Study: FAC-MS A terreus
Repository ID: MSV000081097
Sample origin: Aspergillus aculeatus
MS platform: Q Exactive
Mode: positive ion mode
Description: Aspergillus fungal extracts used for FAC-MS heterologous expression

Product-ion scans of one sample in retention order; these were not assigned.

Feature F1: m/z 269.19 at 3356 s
strong (>30%): 251.180 269.190
medium (5-30%): 81.071 157.101 171.117 195.117 209.133 211.148 228.232 252.183
weak (<5%): 93.071 159.117 175.112 183.117 185.133 199.148 223.148 236.156

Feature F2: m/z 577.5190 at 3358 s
strong (>30%): 57.071 67.055 69.071 71.086 81.071 83.086 95.086 97.102 109.102 183.175
medium (5-30%): 85.102 93.070 107.086 121.102 123.117 135.117 149.133 577.520

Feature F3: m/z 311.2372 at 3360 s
strong (>30%): 293.227 311.237
medium (5-30%): 185.133 251.180 294.230
weak (<5%): 81.071 95.086 101.060 109.102 114.072 148.993 173.133 199.148 202.798 237.164 253.196 270.279 292.018

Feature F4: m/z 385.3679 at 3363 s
strong (>30%): 57.071 69.071 71.086 81.071 83.086 85.102 95.086 97.065 97.102 107.086 109.102 121.101 135.117 139.112 149.133 153.127 163.148 177.164

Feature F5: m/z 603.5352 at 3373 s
strong (>30%): 67.055 69.071 81.071 83.086 95.086 97.102 109.102 121.102 135.117
medium (5-30%): 55.055 79.055 93.070 107.086 111.117 123.117 149.133 247.242 265.253

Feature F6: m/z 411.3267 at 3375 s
strong (>30%): 69.071 83.086 191.107 411.327
medium (5-30%): 57.071 81.071 95.086 107.086 109.102 121.101 123.117 135.117 147.117 159.117 173.096 175.112 269.190 393.316

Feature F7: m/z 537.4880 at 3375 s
strong (>30%): 57.071 67.055 69.071 81.071 83.086 89.060 95.086 97.102 109.102 123.117 133.102 147.117
medium (5-30%): 71.086 111.117 149.133 161.133 245.227 456.289

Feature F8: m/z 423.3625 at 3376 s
strong (>30%): 423.363
medium (5-30%): 57.071 69.071 71.086 81.071 83.086 95.086 107.086 109.102 123.117 135.117 149.133 161.133 173.097 173.133 393.316 394.320 405.353

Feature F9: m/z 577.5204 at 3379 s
strong (>30%): 57.071 67.055 69.071 71.086 81.071 83.086 95.086 97.102 109.102 135.117
medium (5-30%): 85.102 93.071 111.117 121.102 123.117 149.133 265.253 577.519

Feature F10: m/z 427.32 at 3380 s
strong (>30%): 69.071 81.071 83.086 95.086 381.316
medium (5-30%): 57.071 71.086 97.102 107.086 109.102 121.102 123.117 135.117 149.133 267.175 285.186 409.310 427.322

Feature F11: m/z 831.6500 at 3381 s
strong (>30%): 149.024
medium (5-30%): 71.086 167.034 184.074 441.374
weak (<5%): 150.027 442.376

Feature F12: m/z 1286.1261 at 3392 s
strong (>30%): 401.342
medium (5-30%): 95.086 365.320 383.331 402.345
weak (<5%): 93.071 107.086 109.102 121.102 135.117 159.117 175.112 229.159 253.195 271.206 381.316 384.333 399.327
